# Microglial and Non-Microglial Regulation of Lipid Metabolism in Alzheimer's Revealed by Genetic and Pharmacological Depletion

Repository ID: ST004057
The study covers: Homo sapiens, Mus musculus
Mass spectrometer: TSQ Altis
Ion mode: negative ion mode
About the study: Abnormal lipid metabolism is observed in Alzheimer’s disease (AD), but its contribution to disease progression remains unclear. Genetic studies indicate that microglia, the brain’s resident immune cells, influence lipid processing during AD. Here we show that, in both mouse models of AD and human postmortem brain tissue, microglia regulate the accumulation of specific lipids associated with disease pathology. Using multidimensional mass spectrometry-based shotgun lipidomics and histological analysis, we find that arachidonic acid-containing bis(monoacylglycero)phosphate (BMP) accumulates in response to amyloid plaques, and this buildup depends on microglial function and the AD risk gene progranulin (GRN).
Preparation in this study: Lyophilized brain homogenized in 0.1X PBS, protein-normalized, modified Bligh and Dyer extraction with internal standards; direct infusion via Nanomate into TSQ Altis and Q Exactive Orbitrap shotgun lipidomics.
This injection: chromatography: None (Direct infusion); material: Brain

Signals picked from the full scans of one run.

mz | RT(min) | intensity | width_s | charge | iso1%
705.7 | 0.04 | 8.8e4 | 2 | - | -
983.7 | 0.05 | 7.9e4 | 6 | - | -
700.5 | 0.07 | 1.6e5 | 10 | - | -
743.9 | 0.07 | 1.4e5 | 3 | - | -
832.9 | 0.07 | 1.2e5 | 8 | - | -
643.6 | 0.07 | 1.0e5 | 7 | - | -
988.8 | 0.07 | 1.0e5 | 6 | 1 | 76
717.0 | 0.07 | 9.8e4 | 15 | - | -
849.0 | 0.07 | 9.4e4 | 4 | - | -
959.7 | 0.07 | 8.4e4 | 6 | - | -
997.1 | 0.07 | 7.7e4 | 8 | - | -
744.6 | 0.08 | 1.6e5 | 21 | - | -
602.4 | 0.08 | 1.3e5 | 8 | - | -
799.0 | 0.08 | 1.2e5 | 12 | - | -
771.7 | 0.08 | 1.2e5 | 10 | - | -
732.2 | 0.08 | 1.1e5 | 3 | - | -
665.9 | 0.08 | 1.0e5 | 6 | - | -
918.4 | 0.08 | 1.0e5 | 4 | - | -
980.7 | 0.08 | 1.0e5 | 3 | - | -
652.7 | 0.08 | 9.9e4 | 10 | - | -
828.1 | 0.08 | 9.8e4 | 10 | - | -
613.6 | 0.08 | 9.8e4 | 10 | - | -
632.8 | 0.08 | 9.7e4 | 15 | - | -
951.5 | 0.08 | 8.8e4 | 29 | - | -
691.3 | 0.08 | 8.4e4 | 10 | - | -
634.4 | 0.08 | 7.4e4 | 13 | - | -
946.6 | 0.08 | 7.1e4 | 4 | - | -
683.2 | 0.08 | 7.1e4 | 7 | - | -
693.0 | 0.09 | 1.4e5 | 4 | - | -
773.6 | 0.09 | 1.4e5 | 28 | - | -
875.6 | 0.09 | 1.3e5 | 10 | - | -
908.8 | 0.09 | 1.3e5 | 7 | - | -
892.9 | 0.09 | 1.2e5 | 6 | - | -
919.2 | 0.09 | 1.2e5 | 18 | - | -
870.1 | 0.09 | 1.2e5 | 6 | - | -
864.6 | 0.09 | 1.2e5 | 14 | - | -
916.7 | 0.09 | 1.2e5 | 6 | - | -
975.9 | 0.09 | 1.2e5 | 8 | - | -
609.9 | 0.09 | 1.1e5 | 8 | - | -
900.7 | 0.09 | 1.0e5 | 6 | - | -
713.2 | 0.09 | 1.0e5 | 6 | - | -
801.8 | 0.09 | 9.6e4 | 14 | - | -
963.8 | 0.09 | 9.3e4 | 6 | - | -
985.7 | 0.09 | 9.3e4 | 15 | - | -
619.2 | 0.09 | 9.3e4 | 9 | - | -
894.7 | 0.09 | 8.8e4 | 6 | - | -
604.3 | 0.09 | 8.6e4 | 7 | - | -
669.2 | 0.09 | 8.4e4 | 6 | - | -
947.2 | 0.09 | 7.9e4 | 6 | - | -
995.0 | 0.09 | 7.8e4 | 6 | - | -
984.7 | 0.09 | 7.2e4 | 6 | - | -
992.2 | 0.09 | 6.6e4 | 8 | - | -
888.6 | 0.11 | 1.9e5 | 25 | - | -
742.7 | 0.11 | 1.8e5 | 10 | - | -
863.7 | 0.11 | 1.4e5 | 16 | - | -
757.6 | 0.11 | 1.3e5 | 32 | - | -
761.5 | 0.11 | 1.3e5 | 10 | - | -
942.5 | 0.11 | 1.2e5 | 6 | 1 | 61
850.5 | 0.11 | 1.2e5 | 19 | - | -
783.5 | 0.11 | 1.2e5 | 7 | - | -
671.7 | 0.11 | 1.1e5 | 26 | - | -
998.7 | 0.11 | 1.1e5 | 12 | - | -
907.5 | 0.11 | 1.1e5 | 14 | - | -
691.9 | 0.11 | 1.1e5 | 22 | - | -
699.6 | 0.11 | 1.1e5 | 20 | - | -
869.4 | 0.11 | 1.0e5 | 9 | - | -
873.1 | 0.11 | 1.0e5 | 6 | - | -
959.5 | 0.11 | 1.0e5 | 14 | - | -
760.0 | 0.11 | 1.0e5 | 5 | - | -
910.8 | 0.11 | 1.0e5 | 28 | - | -
898.8 | 0.11 | 9.8e4 | 22 | - | -
633.5 | 0.11 | 9.1e4 | 20 | - | -
616.5 | 0.11 | 8.8e4 | 6 | - | -
934.6 | 0.11 | 8.6e4 | 12 | - | -
650.5 | 0.11 | 8.6e4 | 5 | - | -
681.7 | 0.11 | 8.4e4 | 9 | - | -
993.3 | 0.11 | 8.3e4 | 7 | - | -
738.1 | 0.11 | 8.3e4 | 6 | - | -
876.6 | 0.12 | 1.8e5 | 6 | - | -
751.5 | 0.12 | 1.6e5 | 14 | - | -
777.7 | 0.12 | 1.4e5 | 16 | - | -
730.6 | 0.12 | 1.4e5 | 27 | - | -
763.6 | 0.12 | 1.3e5 | 6 | - | -
657.6 | 0.12 | 1.2e5 | 5 | - | -
674.4 | 0.12 | 1.1e5 | 15 | - | -
681.2 | 0.12 | 1.1e5 | 6 | - | -
614.1 | 0.12 | 1.1e5 | 6 | - | -
654.0 | 0.12 | 9.7e4 | 12 | - | -
786.1 | 0.12 | 9.5e4 | 6 | - | -
923.1 | 0.12 | 9.3e4 | 7 | - | -
967.3 | 0.12 | 9.0e4 | 6 | - | -
736.2 | 0.12 | 9.0e4 | 18 | - | -
941.5 | 0.12 | 8.0e4 | 6 | - | -
813.1 | 0.12 | 7.7e4 | 6 | - | -
624.1 | 0.12 | 6.3e4 | 4 | - | -
797.5 | 0.13 | 1.5e5 | 22 | - | -
838.9 | 0.13 | 1.4e5 | 8 | - | -
798.5 | 0.13 | 1.3e5 | 20 | - | -
694.6 | 0.13 | 1.2e5 | 8 | - | -
881.9 | 0.13 | 1.1e5 | 7 | - | -
982.6 | 0.13 | 1.0e5 | 14 | - | -
638.2 | 0.13 | 1.0e5 | 6 | - | -
669.9 | 0.13 | 1.0e5 | 12 | - | -
628.7 | 0.13 | 8.5e4 | 55 | - | -
632.3 | 0.13 | 7.9e4 | 5 | - | -
618.4 | 0.13 | 6.0e4 | 4 | - | -
822.6 | 0.15 | 1.8e5 | 10 | - | -
769.5 | 0.15 | 1.7e5 | 38 | - | -
702.5 | 0.15 | 1.1e5 | 10 | - | -
897.2 | 0.15 | 1.1e5 | 8 | - | -
825.6 | 0.15 | 1.1e5 | 20 | - | -
807.5 | 0.15 | 1.1e5 | 14 | - | -
784.3 | 0.15 | 1.0e5 | 10 | - | -
739.4 | 0.15 | 1.0e5 | 9 | - | -
704.4 | 0.15 | 9.3e4 | 12 | - | -
968.1 | 0.15 | 9.1e4 | 7 | - | -
912.1 | 0.15 | 8.1e4 | 9 | - | -
958.2 | 0.15 | 8.1e4 | 11 | - | -
851.7 | 0.15 | 8.0e4 | 5 | - | -
605.6 | 0.15 | 6.4e4 | 10 | - | -
661.1 | 0.16 | 1.5e5 | 15 | - | -
765.5 | 0.16 | 1.4e5 | 36 | - | -
734.6 | 0.16 | 1.4e5 | 7 | - | -
906.7 | 0.16 | 1.4e5 | 11 | - | -
643.0 | 0.16 | 1.2e5 | 16 | - | -
740.7 | 0.16 | 1.2e5 | 13 | - | -
823.2 | 0.16 | 1.2e5 | 10 | - | -
625.0 | 0.16 | 9.6e4 | 6 | - | -
713.6 | 0.16 | 9.4e4 | 15 | - | -
731.8 | 0.16 | 9.1e4 | 18 | - | -
871.7 | 0.16 | 9.0e4 | 13 | - | -
913.0 | 0.16 | 8.2e4 | 14 | - | -
719.8 | 0.16 | 7.5e4 | 10 | - | -
982.2 | 0.16 | 7.3e4 | 8 | - | -
933.2 | 0.16 | 7.1e4 | 9 | - | -
930.1 | 0.16 | 7.1e4 | 10 | - | -
860.7 | 0.17 | 1.5e5 | 39 | - | -
743.6 | 0.17 | 1.3e5 | 34 | - | -
703.4 | 0.17 | 1.3e5 | 11 | - | -
714.5 | 0.17 | 1.2e5 | 24 | - | -
775.9 | 0.17 | 1.2e5 | 8 | - | -
657.3 | 0.17 | 1.1e5 | 15 | - | -
857.4 | 0.17 | 1.0e5 | 12 | - | -
899.9 | 0.17 | 9.8e4 | 11 | - | -
652.1 | 0.17 | 9.3e4 | 8 | - | -
935.6 | 0.17 | 8.6e4 | 22 | - | -
933.7 | 0.17 | 7.4e4 | 8 | - | -
679.6 | 0.19 | 1.7e5 | 10 | - | -
760.5 | 0.19 | 1.6e5 | 13 | - | -
889.7 | 0.19 | 1.3e5 | 19 | - | -
720.3 | 0.19 | 1.3e5 | 9 | - | -
817.7 | 0.19 | 1.3e5 | 38 | - | -
602.9 | 0.19 | 1.0e5 | 15 | - | -
664.3 | 0.19 | 1.0e5 | 6 | - | -
896.7 | 0.19 | 9.6e4 | 10 | - | -
866.2 | 0.19 | 9.5e4 | 16 | - | -
763.9 | 0.19 | 9.1e4 | 13 | - | -
622.1 | 0.19 | 9.0e4 | 14 | - | -
809.7 | 0.19 | 8.8e4 | 19 | - | -
946.0 | 0.19 | 8.7e4 | 18 | - | -
873.9 | 0.19 | 8.3e4 | 9 | - | -
606.3 | 0.19 | 7.9e4 | 10 | - | -
990.0 | 0.19 | 7.1e4 | 12 | - | -
706.0 | 0.19 | 7.0e4 | 11 | - | -
997.4 | 0.19 | 7.0e4 | 11 | - | -
647.4 | 0.19 | 6.5e4 | 11 | - | -
822.3 | 0.20 | 1.6e5 | 9 | - | -
659.4 | 0.20 | 1.4e5 | 22 | - | -
847.5 | 0.20 | 1.4e5 | 21 | - | -
904.9 | 0.20 | 1.2e5 | 34 | - | -
665.1 | 0.20 | 1.1e5 | 12 | - | -
785.1 | 0.20 | 1.1e5 | 10 | - | -
732.6 | 0.20 | 1.0e5 | 40 | - | -
759.2 | 0.20 | 1.0e5 | 23 | - | -
611.2 | 0.20 | 9.6e4 | 10 | - | -
694.2 | 0.20 | 9.1e4 | 8 | - | -
638.7 | 0.20 | 8.1e4 | 24 | - | -
976.4 | 0.20 | 7.9e4 | 8 | - | -
601.3 | 0.21 | 1.8e5 | 8 | - | -
727.4 | 0.21 | 1.5e5 | 18 | - | -
667.3 | 0.21 | 1.1e5 | 13 | - | -
973.0 | 0.21 | 1.0e5 | 19 | - | -
921.1 | 0.21 | 9.9e4 | 6 | - | -
915.7 | 0.21 | 9.6e4 | 21 | - | -
630.3 | 0.21 | 9.1e4 | 26 | - | -
649.4 | 0.21 | 6.7e4 | 3 | - | -
644.7 | 0.23 | 1.3e5 | 26 | - | -
651.1 | 0.23 | 1.1e5 | 17 | - | -
830.8 | 0.23 | 1.0e5 | 13 | - | -
980.6 | 0.23 | 8.8e4 | 7 | - | -
989.5 | 0.23 | 8.3e4 | 22 | - | -
999.3 | 0.23 | 7.1e4 | 8 | - | -
974.9 | 0.24 | 9.9e4 | 28 | - | -
955.2 | 0.24 | 9.8e4 | 23 | - | -
923.5 | 0.24 | 9.4e4 | 32 | - | -
618.0 | 0.24 | 9.1e4 | 23 | - | -
990.8 | 0.24 | 8.9e4 | 8 | - | -
619.4 | 0.24 | 8.9e4 | 14 | - | -
689.0 | 0.24 | 8.8e4 | 8 | - | -
995.2 | 0.24 | 7.9e4 | 9 | - | -
732.3 | 0.24 | 7.6e4 | 6 | - | -
853.3 | 0.25 | 1.8e5 | 4 | - | -
711.0 | 0.25 | 1.2e5 | 6 | - | -
697.4 | 0.25 | 1.1e5 | 8 | - | -
645.6 | 0.25 | 1.1e5 | 7 | - | -
692.7 | 0.25 | 1.1e5 | 11 | - | -
828.6 | 0.25 | 1.0e5 | 30 | - | -
966.7 | 0.25 | 9.3e4 | 23 | - | -
680.3 | 0.25 | 8.9e4 | 6 | - | -
676.1 | 0.25 | 8.3e4 | 10 | - | -
669.5 | 0.25 | 8.0e4 | 6 | - | -
703.8 | 0.25 | 7.7e4 | 8 | - | -
639.7 | 0.25 | 7.3e4 | 7 | - | -
862.6 | 0.27 | 1.8e5 | 19 | - | -
737.5 | 0.27 | 1.2e5 | 14 | - | -
850.8 | 0.27 | 1.2e5 | 7 | - | -
861.7 | 0.27 | 1.1e5 | 41 | - | -
700.3 | 0.27 | 1.1e5 | 13 | - | -
856.8 | 0.27 | 1.1e5 | 7 | - | -
739.5 | 0.27 | 1.1e5 | 10 | - | -
820.0 | 0.27 | 1.0e5 | 13 | - | -
826.0 | 0.27 | 9.2e4 | 9 | - | -
780.9 | 0.27 | 9.2e4 | 8 | - | -
902.3 | 0.27 | 8.7e4 | 17 | - | -
780.1 | 0.27 | 8.4e4 | 6 | - | -
917.9 | 0.27 | 8.4e4 | 11 | - | -
880.0 | 0.27 | 8.3e4 | 15 | - | -
871.2 | 0.27 | 8.3e4 | 6 | - | -
695.9 | 0.27 | 8.2e4 | 15 | - | -
845.2 | 0.28 | 1.2e5 | 8 | - | -
814.4 | 0.28 | 1.1e5 | 19 | - | -
734.0 | 0.28 | 1.1e5 | 22 | - | -
929.7 | 0.28 | 1.1e5 | 9 | 1 | 69
984.5 | 0.28 | 1.0e5 | 12 | - | -
959.9 | 0.28 | 9.8e4 | 7 | - | -
666.4 | 0.28 | 9.4e4 | 14 | - | -
629.6 | 0.28 | 9.4e4 | 20 | - | -
698.6 | 0.28 | 9.3e4 | 17 | - | -
682.2 | 0.28 | 9.0e4 | 18 | - | -
869.5 | 0.28 | 8.6e4 | 18 | - | -
636.6 | 0.28 | 6.5e4 | 8 | - | -
810.6 | 0.29 | 1.7e5 | 40 | - | -
963.0 | 0.29 | 1.1e5 | 5 | - | -
969.0 | 0.29 | 1.1e5 | 16 | - | -
738.3 | 0.29 | 1.0e5 | 20 | - | -
839.2 | 0.29 | 1.0e5 | 10 | - | -
802.1 | 0.29 | 1.0e5 | 15 | - | -
700.9 | 0.29 | 9.8e4 | 7 | - | -
665.6 | 0.29 | 9.6e4 | 10 | - | -
957.8 | 0.29 | 9.3e4 | 14 | - | -
832.1 | 0.29 | 9.0e4 | 4 | - | -
895.1 | 0.29 | 8.3e4 | 12 | - | -
947.2 | 0.29 | 8.0e4 | 40 | - | -
992.3 | 0.29 | 7.8e4 | 11 | - | -
720.9 | 0.31 | 2.2e5 | 15 | - | -
809.0 | 0.31 | 1.5e5 | 16 | - | -
761.5 | 0.31 | 1.2e5 | 11 | - | -
725.6 | 0.31 | 1.2e5 | 12 | - | -
905.4 | 0.31 | 1.2e5 | 4 | - | -
947.0 | 0.31 | 1.1e5 | 7 | 1 | 86
685.3 | 0.31 | 1.0e5 | 22 | - | -
930.5 | 0.31 | 9.1e4 | 15 | - | -
642.3 | 0.31 | 8.2e4 | 6 | - | -
648.2 | 0.31 | 8.2e4 | 18 | - | -
849.0 | 0.31 | 7.6e4 | 6 | - | -
611.8 | 0.31 | 7.1e4 | 21 | - | -
962.6 | 0.31 | 5.9e4 | 14 | - | -
762.2 | 0.32 | 1.6e5 | 14 | - | -
805.7 | 0.32 | 1.3e5 | 41 | - | -
817.2 | 0.32 | 1.1e5 | 28 | - | -
867.6 | 0.32 | 1.0e5 | 21 | - | -
668.5 | 0.32 | 1.0e5 | 8 | - | -
977.0 | 0.32 | 1.0e5 | 10 | - | -
890.4 | 0.32 | 9.2e4 | 5 | - | -
942.5 | 0.32 | 8.8e4 | 7 | - | -
670.4 | 0.32 | 8.6e4 | 6 | - | -
819.0 | 0.32 | 8.6e4 | 8 | - | -
998.0 | 0.32 | 8.5e4 | 11 | - | -
667.0 | 0.32 | 8.4e4 | 10 | - | -
831.6 | 0.32 | 8.3e4 | 22 | - | -
776.9 | 0.33 | 1.5e5 | 8 | - | -
695.3 | 0.33 | 1.3e5 | 6 | - | -
901.7 | 0.33 | 1.0e5 | 27 | - | -
627.8 | 0.33 | 9.3e4 | 10 | - | -
799.1 | 0.33 | 9.2e4 | 7 | - | -
897.2 | 0.33 | 9.1e4 | 23 | - | -
948.4 | 0.33 | 8.9e4 | 18 | - | -
830.2 | 0.33 | 8.4e4 | 19 | - | -
969.5 | 0.33 | 8.1e4 | 7 | - | -
664.7 | 0.33 | 7.8e4 | 9 | - | -
858.1 | 0.33 | 7.6e4 | 4 | - | -
715.1 | 0.33 | 6.9e4 | 12 | - | -
713.3 | 0.35 | 1.2e5 | 5 | - | -
629.1 | 0.35 | 1.1e5 | 27 | - | -
757.0 | 0.35 | 1.1e5 | 13 | - | -
741.4 | 0.35 | 1.1e5 | 16 | - | -
958.8 | 0.35 | 1.0e5 | 10 | - | -
800.0 | 0.35 | 9.9e4 | 16 | - | -
993.4 | 0.35 | 9.8e4 | 5 | - | -
879.9 | 0.35 | 9.4e4 | 10 | - | -
870.3 | 0.35 | 9.4e4 | 26 | - | -
973.4 | 0.35 | 9.3e4 | 6 | - | -
681.7 | 0.36 | 9.7e4 | 3 | - | -
657.8 | 0.36 | 9.3e4 | 13 | - | -
982.7 | 0.36 | 9.3e4 | 21 | - | -
956.1 | 0.36 | 8.2e4 | 7 | - | -
613.8 | 0.36 | 7.6e4 | 9 | - | -
693.4 | 0.37 | 1.7e5 | 17 | 1 | 70
676.7 | 0.37 | 1.2e5 | 25 | - | -
977.6 | 0.37 | 1.2e5 | 21 | - | -
856.0 | 0.37 | 1.0e5 | 7 | - | -
801.5 | 0.37 | 9.4e4 | 21 | - | -
733.1 | 0.37 | 9.4e4 | 18 | - | -
991.3 | 0.37 | 9.2e4 | 14 | - | -
609.9 | 0.37 | 8.2e4 | 12 | - | -
945.6 | 0.37 | 8.2e4 | 18 | - | -
891.8 | 0.37 | 8.1e4 | 11 | - | -
939.3 | 0.37 | 7.8e4 | 9 | - | -
936.6 | 0.37 | 7.0e4 | 12 | - | -
748.3 | 0.39 | 1.6e5 | 15 | - | -
677.4 | 0.39 | 1.2e5 | 6 | - | -
864.7 | 0.39 | 1.1e5 | 22 | - | -
760.1 | 0.39 | 1.0e5 | 5 | - | -
704.0 | 0.39 | 9.6e4 | 22 | - | -
894.5 | 0.39 | 8.6e4 | 17 | - | -
643.8 | 0.39 | 8.2e4 | 13 | - | -
664.1 | 0.39 | 8.1e4 | 17 | - | -
940.2 | 0.39 | 7.6e4 | 15 | - | -
840.3 | 0.40 | 1.6e5 | 10 | - | -
827.2 | 0.40 | 1.4e5 | 15 | - | -
734.8 | 0.40 | 1.0e5 | 22 | - | -
867.3 | 0.40 | 1.0e5 | 6 | - | -
781.6 | 0.40 | 1.0e5 | 26 | - | -
825.3 | 0.40 | 1.0e5 | 8 | - | -
696.4 | 0.40 | 1.0e5 | 10 | - | -
646.8 | 0.40 | 9.8e4 | 15 | - | -
739.1 | 0.40 | 8.5e4 | 5 | - | -
943.5 | 0.40 | 8.3e4 | 13 | - | -
999.4 | 0.40 | 8.1e4 | 19 | - | -
631.8 | 0.40 | 8.0e4 | 20 | - | -
910.0 | 0.40 | 7.9e4 | 7 | - | -
653.0 | 0.40 | 7.4e4 | 7 | - | -
604.4 | 0.40 | 7.2e4 | 14 | - | -
617.2 | 0.40 | 7.2e4 | 4 | - | -
725.1 | 0.41 | 1.2e5 | 26 | - | -
769.8 | 0.41 | 1.1e5 | 4 | - | -
926.2 | 0.41 | 1.0e5 | 9 | - | -
826.0 | 0.41 | 9.7e4 | 9 | - | -
985.0 | 0.41 | 9.5e4 | 27 | - | -
874.3 | 0.41 | 9.3e4 | 8 | - | -
951.1 | 0.41 | 9.1e4 | 23 | - | -
655.7 | 0.41 | 9.0e4 | 46 | - | -
639.5 | 0.41 | 8.7e4 | 10 | - | -
932.1 | 0.41 | 8.5e4 | 12 | - | -
929.2 | 0.41 | 8.2e4 | 4 | - | -
678.1 | 0.43 | 1.9e5 | 7 | - | -
837.4 | 0.43 | 1.4e5 | 6 | - | -
661.3 | 0.43 | 1.3e5 | 9 | - | -
882.5 | 0.43 | 1.3e5 | 13 | - | -
922.0 | 0.43 | 1.1e5 | 24 | - | -
675.6 | 0.43 | 9.6e4 | 26 | - | -
935.0 | 0.43 | 9.4e4 | 11 | - | -
878.0 | 0.43 | 5.2e4 | 6 | - | -
693.1 | 0.44 | 1.4e5 | 14 | - | -
906.3 | 0.44 | 1.0e5 | 25 | - | -
949.7 | 0.44 | 1.0e5 | 20 | - | -
618.9 | 0.44 | 9.4e4 | 16 | - | -
881.0 | 0.44 | 9.1e4 | 17 | - | -
673.3 | 0.44 | 8.8e4 | 11 | - | -
908.3 | 0.44 | 8.5e4 | 8 | - | -
612.3 | 0.44 | 8.4e4 | 5 | - | -
983.1 | 0.44 | 7.5e4 | 16 | - | -
828.9 | 0.45 | 1.2e5 | 17 | - | -
879.5 | 0.45 | 1.1e5 | 16 | - | -
731.4 | 0.45 | 1.1e5 | 30 | - | -
857.7 | 0.45 | 9.7e4 | 29 | - | -
996.6 | 0.45 | 9.4e4 | 47 | - | -
990.8 | 0.45 | 8.6e4 | 5 | - | -
614.2 | 0.45 | 8.4e4 | 11 | - | -
998.6 | 0.45 | 8.3e4 | 10 | - | -
819.0 | 0.47 | 1.3e5 | 8 | - | -
726.0 | 0.47 | 1.2e5 | 6 | - | -
863.1 | 0.47 | 1.2e5 | 13 | - | -
899.0 | 0.47 | 1.2e5 | 8 | - | -
701.4 | 0.47 | 1.1e5 | 24 | - | -
805.2 | 0.47 | 1.0e5 | 17 | - | -
735.3 | 0.47 | 9.9e4 | 5 | - | -
665.0 | 0.47 | 9.6e4 | 24 | - | -
978.1 | 0.47 | 8.2e4 | 11 | - | -
996.3 | 0.47 | 7.4e4 | 10 | - | -
659.6 | 0.48 | 1.5e5 | 10 | - | -
885.1 | 0.48 | 1.4e5 | 9 | - | -
820.3 | 0.48 | 1.3e5 | 5 | - | -
921.2 | 0.48 | 1.3e5 | 5 | - | -
693.8 | 0.48 | 1.2e5 | 10 | - | -
782.6 | 0.48 | 1.2e5 | 42 | - | -
660.5 | 0.48 | 1.2e5 | 6 | - | -
871.7 | 0.48 | 1.2e5 | 18 | - | -
864.0 | 0.48 | 1.1e5 | 10 | - | -
713.7 | 0.48 | 1.1e5 | 9 | - | -
